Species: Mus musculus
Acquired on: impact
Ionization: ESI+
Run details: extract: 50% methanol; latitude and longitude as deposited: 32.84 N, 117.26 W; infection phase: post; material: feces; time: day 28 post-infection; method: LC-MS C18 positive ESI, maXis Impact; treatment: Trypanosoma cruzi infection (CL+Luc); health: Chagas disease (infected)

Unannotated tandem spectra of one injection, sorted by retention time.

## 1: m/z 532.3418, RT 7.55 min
532.3427 100
497.3336 5
496.8325 23
496.3323 45
496.2643 2
389.2525 2
327.1773 1
230.1216 2
201.1006 2
131.0738 5

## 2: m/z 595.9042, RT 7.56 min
593.3596 46
592.3954 85
569.8779 45
569.3765 81
562.3722 100
361.1836 52
175.1376 64
131.0753 69
117.0945 57
103.0438 43

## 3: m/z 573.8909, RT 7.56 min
549.3215 43
547.8617 39
547.3653 100
540.8608 49
540.3578 78
375.1984 40
175.1366 48
117.0939 90
103.0439 52
99.0857 41

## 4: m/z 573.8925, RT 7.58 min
570.3831 57
549.3259 70
547.8770 52
547.3682 95
540.3493 72
491.2885 48
433.2413 100
317.1581 54
131.0752 56
117.0961 91

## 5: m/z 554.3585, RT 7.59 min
554.3577 100
551.3692 2
525.8598 2
525.3548 6
518.8430 3
518.3418 5
447.2633 2
175.1379 3
131.0723 2
117.0967 2

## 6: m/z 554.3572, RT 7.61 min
554.3565 100
525.8510 4
525.3566 4
518.8485 2
518.3478 2
389.2230 2
175.1328 2
117.0928 2
117.0593 1
99.0837 1

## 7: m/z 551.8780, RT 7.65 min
548.3669 18
525.8472 45
525.3498 100
518.3428 25
505.3031 40
447.2603 27
389.2157 20
252.1346 18
117.0958 26
117.0585 24

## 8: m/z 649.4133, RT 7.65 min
649.4167 100
647.4271 6
645.8853 4
614.4050 5
613.9067 12
613.4055 16
175.1327 2
132.0762 2
131.0740 15
117.0948 5

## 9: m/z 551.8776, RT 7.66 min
526.3563 27
525.8557 56
525.3527 100
505.3018 26
447.2689 32
389.2150 51
331.1736 40
175.1350 34
117.0949 26
117.0590 29

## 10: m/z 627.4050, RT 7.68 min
627.4052 100
592.8994 3
592.3931 5
591.8967 9
591.3932 15
317.1836 3
233.1779 3
131.0755 7
117.0952 2
103.0806 3

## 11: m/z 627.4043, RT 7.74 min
627.4035 100
598.9025 2
598.4044 2
593.3514 2
591.3967 3
535.3072 1
361.1858 2
175.1370 2
117.0947 4
103.0442 1

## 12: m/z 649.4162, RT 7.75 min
649.4171 100
647.4077 3
637.3797 3
620.4153 4
613.4044 3
471.3832 3
389.2545 2
335.2609 2
175.1367 4
117.0952 6

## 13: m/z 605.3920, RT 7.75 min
605.3906 100
576.8887 2
576.3909 2
569.3790 2
433.2461 2
233.1799 2
175.1362 3
165.0943 5
131.0748 2
117.0950 3

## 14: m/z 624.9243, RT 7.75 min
622.0290 100
621.4239 72
598.4018 90
593.3513 46
477.2691 53
361.1843 57
233.1801 51
175.1360 77
117.0950 83
103.0423 54

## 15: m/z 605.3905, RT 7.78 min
605.3902 100
576.8851 2
576.3878 3
549.3271 2
491.2861 1
433.2459 2
375.2006 2
175.1362 2
165.0937 3
117.0954 3

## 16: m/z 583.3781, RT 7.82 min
583.3762 100
555.3746 2
554.8765 4
554.3737 4
547.3686 2
447.2574 2
389.2159 2
175.1353 2
145.0897 2
117.0938 2

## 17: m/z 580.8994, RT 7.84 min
554.8773 63
554.3727 100
505.3039 20
429.2856 20
389.2235 36
331.1699 24
175.1375 42
117.0968 50
117.0581 29
99.0846 26

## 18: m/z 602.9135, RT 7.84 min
601.3648 45
599.9135 57
599.4053 100
576.8924 36
576.3883 66
433.2355 37
375.1933 62
175.1389 39
117.0942 60
103.0454 36

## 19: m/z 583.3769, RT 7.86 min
583.3770 100
563.3458 2
555.3776 1
554.8741 2
554.3725 4
447.2577 2
389.2194 3
331.1757 2
175.1358 1
117.0949 1

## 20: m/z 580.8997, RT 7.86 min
577.3842 46
554.8735 58
554.3748 100
505.3077 32
447.2561 45
389.2209 47
175.1375 46
117.0950 45
117.0592 45
87.0484 33

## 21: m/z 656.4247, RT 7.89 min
656.4247 100
654.9244 2
654.4247 3
621.4091 3
620.9161 7
620.4108 8
233.1820 2
175.1346 2
131.0745 8
117.0958 4

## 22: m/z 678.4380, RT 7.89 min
678.4374 100
676.4354 3
675.4415 3
643.4283 2
642.9261 3
642.4268 6
175.1364 5
131.0745 6
117.0968 3
103.0441 3

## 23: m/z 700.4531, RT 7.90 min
700.4526 100
664.4553 2
449.2346 2
313.2002 2
255.1593 2
233.1823 2
175.1385 5
131.0751 3
117.0952 5
99.0845 2

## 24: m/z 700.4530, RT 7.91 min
700.4517 100
671.4496 2
664.4379 2
389.2543 2
233.1790 2
186.1288 3
175.1371 3
157.1263 2
157.1091 2
117.0945 5

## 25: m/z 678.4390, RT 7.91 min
678.4385 100
676.4296 2
675.4402 2
642.4282 2
405.2119 1
313.2042 2
233.1805 2
175.1356 3
131.0736 2
117.0955 5

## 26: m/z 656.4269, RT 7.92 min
656.4262 100
651.3933 2
627.4308 2
620.9177 2
620.4172 2
419.2242 2
233.1796 3
175.1371 3
131.0751 3
117.0960 3

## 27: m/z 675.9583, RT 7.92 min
673.4363 43
672.9516 41
672.4454 76
649.9277 41
649.4386 61
463.2551 42
233.1801 79
175.1361 100
117.0945 89
103.0421 44

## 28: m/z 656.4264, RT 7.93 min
656.4255 100
651.3889 2
627.4233 3
620.4117 1
593.3520 2
419.2246 1
389.2514 2
313.2112 2
175.1368 3
117.0935 3

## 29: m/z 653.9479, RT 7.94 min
651.3907 61
650.4381 91
627.4235 82
593.3516 48
535.3167 59
477.2696 58
233.1798 48
175.1380 100
117.0953 97
103.0436 48

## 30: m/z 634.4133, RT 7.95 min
634.4130 100
605.9139 2
598.4042 2
549.3329 2
433.2428 2
375.2089 2
337.2368 2
175.1372 4
117.0961 5
103.0439 2

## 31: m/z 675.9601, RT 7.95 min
673.4348 23
672.9559 60
672.4504 100
637.3740 19
463.2554 23
405.2054 22
186.1286 21
175.1365 41
133.0911 19
117.0950 35

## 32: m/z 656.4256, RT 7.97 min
656.4259 100
651.3970 2
627.4253 2
593.3525 2
535.3124 1
477.2727 2
447.2931 1
361.1865 2
175.1369 3
117.0944 3

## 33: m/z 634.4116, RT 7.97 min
634.4111 100
605.9128 1
605.4084 2
549.3256 2
491.2847 2
375.2003 2
233.1786 1
175.1363 3
117.0954 3
103.0437 1

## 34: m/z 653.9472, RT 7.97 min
651.3947 37
650.9330 29
650.4355 100
627.4228 34
477.2760 29
419.2261 42
361.1858 46
175.1374 49
117.0948 51
103.0436 36

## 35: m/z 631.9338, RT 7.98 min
628.9321 32
628.4183 54
605.9100 37
605.4097 47
549.3229 31
491.2812 33
233.1757 46
175.1363 82
117.0954 100
103.0451 36

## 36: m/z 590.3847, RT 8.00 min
590.3834 100
587.3929 4
555.3777 8
554.8762 27
554.3752 44
532.6889 3
313.2030 3
175.1371 3
131.0735 10
117.0944 5

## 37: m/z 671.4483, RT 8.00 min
671.4479 100
668.4183 5
667.9188 6
634.4099 4
389.2427 2
333.1906 2
233.1751 2
175.1368 5
131.0742 5
117.0950 6

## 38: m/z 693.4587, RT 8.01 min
693.4595 100
691.4552 16
690.4275 12
689.9406 5
656.9307 4
656.4232 5
313.2038 4
175.1367 9
131.0753 8
117.0943 8

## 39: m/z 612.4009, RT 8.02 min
612.3964 100
584.3960 2
583.8926 3
583.3973 3
576.3835 2
447.2882 2
389.2202 1
175.1367 3
117.0968 2
117.0555 2

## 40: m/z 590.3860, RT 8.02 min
590.3822 100
588.3954 5
587.4045 6
555.3782 8
554.8703 24
554.3732 37
505.3297 4
389.2525 5
175.1367 5
131.0735 9

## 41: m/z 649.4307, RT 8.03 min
649.4294 100
647.4359 18
646.4682 5
646.4099 6
645.9058 6
175.1357 3
157.1273 4
131.0708 3
117.0946 9
115.0788 3

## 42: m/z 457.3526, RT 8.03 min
457.3507 100
166.0953 4
165.0934 13

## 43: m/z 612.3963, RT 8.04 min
612.3959 100
583.8936 4
583.3923 4
563.3365 3
447.2554 2
389.2522 2
389.2180 2
175.1342 2
157.1069 1
117.0942 4

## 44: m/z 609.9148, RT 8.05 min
606.7219 36
606.4174 32
583.8971 72
583.3896 100
505.3044 33
389.2135 49
175.1364 52
157.1082 37
117.0946 94
115.0790 53

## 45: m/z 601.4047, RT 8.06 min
598.3910 31
563.3436 31
505.3004 40
447.2572 49
389.2144 37
338.2112 25
337.2044 100
157.1272 26
117.0936 31
117.0589 27

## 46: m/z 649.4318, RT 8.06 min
649.4263 100
647.4371 40
646.4489 8
646.4003 9
645.9033 6
612.9041 9
612.3940 15
175.1368 10
133.0872 7
117.0932 9

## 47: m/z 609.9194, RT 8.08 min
607.4184 59
606.4073 100
583.8981 62
583.3966 84
505.2936 64
447.2501 83
389.2144 85
175.1358 84
117.0953 78
117.0580 63

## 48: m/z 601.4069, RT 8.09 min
505.3011 11
447.2573 13
389.2165 14
355.2176 18
338.2115 20
337.2065 100
325.2143 11
319.1976 17
117.0946 11
117.0579 12

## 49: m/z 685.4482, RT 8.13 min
685.4462 100
593.3552 3
535.3098 2
447.2950 2
419.2281 2
313.1996 2
186.1275 2
175.1376 4
117.0958 5
99.0851 2

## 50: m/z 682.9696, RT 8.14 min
679.4548 62
656.9484 28
651.3883 42
593.3480 42
535.3099 34
419.2268 28
313.2011 32
233.1799 42
175.1371 81
117.0947 100

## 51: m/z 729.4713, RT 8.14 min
729.4727 100
681.4078 3
505.3375 2
449.2417 3
233.1778 2
175.1371 7
157.1236 2
157.1093 2
117.0939 9
99.0859 3

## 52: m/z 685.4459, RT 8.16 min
685.4461 100
656.4442 2
593.3538 2
535.3128 2
505.3343 2
477.2692 2
419.2256 2
233.1794 2
175.1368 3
117.0947 4

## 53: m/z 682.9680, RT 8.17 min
679.9622 37
679.4593 95
593.3552 48
535.3105 41
419.2317 38
361.1866 35
233.1777 42
186.1290 43
175.1371 66
117.0951 100

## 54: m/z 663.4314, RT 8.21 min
663.4322 100
661.4615 4
634.4284 2
607.3640 2
491.2880 3
447.2937 2
433.2438 2
313.2000 2
175.1385 3
117.0956 5

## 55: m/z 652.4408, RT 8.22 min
650.4178 52
649.4361 99
607.3618 49
491.2819 49
433.2391 59
337.2740 49
233.1783 50
175.1362 91
117.0947 100
103.0434 80

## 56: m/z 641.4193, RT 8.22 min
641.4182 100
612.9168 3
612.4141 4
447.2585 2
389.2504 3
389.2167 2
233.1790 2
175.1375 4
157.1090 2
117.0948 5

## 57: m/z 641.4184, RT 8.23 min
641.4180 100
612.9144 3
612.4187 3
563.3470 2
447.2585 2
389.2535 2
389.2133 3
175.1369 6
117.0953 4
117.0590 3

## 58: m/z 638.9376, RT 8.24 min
635.4240 30
621.3867 35
612.9172 67
612.4188 86
447.2597 31
389.2537 30
389.2172 32
175.1381 53
157.1244 30
117.0951 100

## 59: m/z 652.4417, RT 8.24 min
650.7388 52
650.4106 69
649.9215 80
649.4199 100
433.2463 57
233.1782 73
175.1359 76
117.0945 66
103.0435 59
99.0845 53

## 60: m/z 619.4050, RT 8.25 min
619.4020 100
617.4408 19
617.4023 11
584.3909 7
583.8969 26
583.3929 37
175.1333 9
131.0724 13
108.0918 7
87.0471 8

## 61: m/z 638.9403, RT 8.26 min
612.9149 75
612.4159 100
563.3398 53
447.2579 52
389.2517 55
389.2170 80
175.1363 77
117.0950 79
117.0583 66
115.0795 52

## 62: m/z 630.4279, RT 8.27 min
627.4254 49
627.4067 38
621.3830 37
563.3466 31
505.3014 55
447.2630 36
389.2111 36
175.1371 43
117.0951 100
117.0566 47

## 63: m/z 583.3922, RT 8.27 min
583.3914 100
505.3348 6
447.2994 4
389.2527 8
331.2110 4
313.1980 4
176.1373 3
175.1335 3
133.0912 4
117.0948 5

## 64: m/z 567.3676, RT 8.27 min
567.3659 100
447.2943 10
389.2531 12
375.2188 5
313.2018 6
255.1583 5
233.1795 5
175.1375 9
117.0947 6
115.0801 6

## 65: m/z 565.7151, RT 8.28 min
563.3766 100
447.2949 95
437.2363 81
390.2596 80
389.2531 89
371.2467 52
313.1981 71
133.0880 91
117.0956 73
99.0833 60

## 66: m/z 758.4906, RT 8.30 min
758.4919 100
623.3637 4
447.2903 3
389.2527 3
233.1800 4
186.1283 4
175.1374 7
157.1089 3
117.0946 9
99.0841 3

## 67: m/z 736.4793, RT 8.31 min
736.4787 100
695.4165 3
521.2890 2
331.2115 2
186.1284 3
175.1364 4
157.1235 3
157.1089 3
117.0948 8
103.0428 3

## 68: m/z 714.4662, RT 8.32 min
714.4653 100
709.4313 2
651.3937 2
593.3555 2
477.2704 2
419.2298 2
389.2518 2
233.1771 3
175.1357 4
117.0949 5

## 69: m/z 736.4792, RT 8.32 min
736.4787 100
695.4129 2
637.3787 2
447.2906 2
389.2521 3
233.1773 2
186.1271 3
175.1366 4
117.0949 8
103.0428 2

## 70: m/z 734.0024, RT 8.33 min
730.4890 81
637.3723 29
579.3361 28
463.2527 34
447.2904 37
405.2135 34
233.1783 42
175.1363 76
157.1257 33
117.0949 100

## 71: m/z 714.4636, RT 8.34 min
714.4652 100
709.4344 3
593.3531 2
535.3105 2
447.2921 2
389.2527 3
186.1280 2
175.1370 4
157.1072 3
117.0952 6

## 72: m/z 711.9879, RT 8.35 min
709.4479 42
593.3560 37
535.3105 34
477.2666 47
419.2293 40
361.1865 33
233.1781 34
175.1355 80
157.1085 34
117.0952 100

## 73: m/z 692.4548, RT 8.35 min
692.4515 100
689.4462 2
607.3674 2
549.3243 2
433.2422 3
389.2524 2
233.1801 3
175.1360 4
117.0955 3
99.0857 2

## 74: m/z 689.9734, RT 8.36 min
686.4569 54
665.4073 48
549.3251 47
433.2427 52
389.2538 54
233.1781 45
186.1278 46
175.1367 91
117.0947 100
115.0807 47

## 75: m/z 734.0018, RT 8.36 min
730.9936 38
730.4926 100
729.9875 18
695.4255 9
637.3727 9
306.2845 12
175.1367 27
157.1269 15
157.1056 9
117.0949 21

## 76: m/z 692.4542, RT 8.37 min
692.4532 100
663.4522 2
607.3689 2
491.2795 2
447.2929 3
433.2436 2
375.2058 2
175.1378 3
117.0952 5
103.0426 3

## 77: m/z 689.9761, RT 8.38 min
663.4515 36
607.3672 39
491.2826 51
447.2972 45
433.2379 57
389.2543 38
186.1275 39
175.1374 80
157.1238 37
117.0950 100

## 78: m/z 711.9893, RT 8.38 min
709.4468 48
709.1277 25
708.9802 64
708.7870 40
708.4818 100
389.2515 31
233.1798 24
186.1292 25
175.1372 40
117.0954 73

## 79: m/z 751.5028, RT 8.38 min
751.5030 100
725.4695 4
447.2932 3
389.2527 4
233.1773 4
186.1279 3
175.1360 5
157.1069 4
117.0956 10
115.0794 3

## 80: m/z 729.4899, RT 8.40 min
729.4909 100
725.9545 4
623.4022 3
447.2952 3
306.2804 4
233.1792 5
186.1285 3
175.1368 8
131.0744 4
117.0958 7

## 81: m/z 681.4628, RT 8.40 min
679.7720 76
679.4441 96
678.9509 70
678.4540 100
677.9408 36
665.4106 61
491.2868 38
433.2459 41
175.1367 45
117.0958 88

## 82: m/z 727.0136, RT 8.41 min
725.4610 77
724.1430 37
723.7997 48
723.4740 42
389.2552 34
306.2820 46
233.1738 32
175.1365 75
117.0959 100
115.0799 40

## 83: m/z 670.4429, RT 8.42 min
670.4406 100
641.9424 2
641.4348 3
505.3017 3
447.2672 3
389.2197 2
233.1769 2
175.1358 4
117.0947 6
99.0851 3

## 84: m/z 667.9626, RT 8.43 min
665.4391 60
665.0950 100
664.7637 80
641.9401 51
641.4366 47
505.3024 54
447.2589 49
175.1382 63
157.1270 46
117.0939 72

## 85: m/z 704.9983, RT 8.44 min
703.4434 100
670.4429 29
521.3272 35
447.2979 30
389.2499 37
233.1779 42
175.1382 50
157.1280 41
133.0909 36
117.0959 92

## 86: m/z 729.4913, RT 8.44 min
729.4905 100
726.4541 3
725.9607 4
389.2572 5
306.2817 6
233.1790 3
186.1291 4
175.1373 4
157.1233 3
117.0957 9

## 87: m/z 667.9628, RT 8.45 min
665.4393 58
665.1029 100
664.7653 97
641.9357 29
563.3459 27
389.2514 27
389.2159 28
175.1358 45
117.0946 50
117.0590 31

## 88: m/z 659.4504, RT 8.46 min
656.9443 50
656.4448 83
563.3421 58
447.2609 64
389.2178 67
175.1365 87
117.0939 100
117.0576 51
99.0850 53
87.0490 50

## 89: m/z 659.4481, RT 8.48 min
656.4335 46
563.3399 55
505.2994 82
447.2560 79
389.2170 58
233.1796 45
175.1366 73
157.1247 43
117.0945 100
87.0490 43

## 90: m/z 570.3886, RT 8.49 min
568.3441 35
567.3464 76
563.3819 38
447.2919 77
393.2103 41
389.2553 100
331.2084 38
313.2008 34
175.1374 42
117.0946 85

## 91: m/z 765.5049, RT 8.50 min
765.5000 100
695.4183 3
637.3766 3
447.2949 4
389.2545 4
233.1783 3
186.1271 4
175.1373 6
117.0949 6
103.0425 4

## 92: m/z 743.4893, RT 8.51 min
743.4875 100
709.4338 4
651.3939 2
505.3340 2
477.2689 3
447.2942 3
419.2274 3
389.2513 3
175.1365 5
117.0948 6

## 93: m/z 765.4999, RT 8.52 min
765.5007 100
753.4634 4
579.3412 3
447.2945 3
389.2534 3
233.1787 3
186.1282 3
175.1362 4
157.1071 3
117.0950 7

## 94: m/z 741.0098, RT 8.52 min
737.4948 45
709.4343 36
651.3983 33
477.2678 40
447.2959 30
389.2510 33
233.1779 52
175.1366 100
117.0951 87
103.0431 35

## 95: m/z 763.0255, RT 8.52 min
760.0148 30
759.5136 71
521.2921 32
447.2979 34
389.2506 29
233.1805 29
175.1370 68
157.1247 40
117.0952 100
87.0487 26

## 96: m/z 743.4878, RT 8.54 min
743.4868 100
651.3954 3
535.3098 3
505.3366 2
477.2698 3
447.2978 2
389.2523 3
233.1778 3
175.1374 5
117.0953 6

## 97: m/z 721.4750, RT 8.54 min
721.4734 100
549.3284 3
491.2850 2
447.2935 2
433.2446 2
389.2518 3
186.1276 3
175.1367 4
157.1067 2
117.0948 5

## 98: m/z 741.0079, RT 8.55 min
737.4967 72
477.2694 42
447.2934 48
419.2300 38
389.2534 41
233.1776 39
175.1363 95
157.1263 39
117.0946 100
99.0847 35

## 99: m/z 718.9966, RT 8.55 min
665.4019 44
607.3619 60
549.3270 44
505.3356 41
447.2953 63
433.2419 53
389.2532 44
175.1370 100
117.0950 96
103.0440 47

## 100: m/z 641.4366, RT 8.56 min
641.4364 100
621.4157 3
563.3773 3
505.3367 5
447.2948 5
389.2534 6
331.2106 2
313.2025 2
175.1367 3
117.0947 4
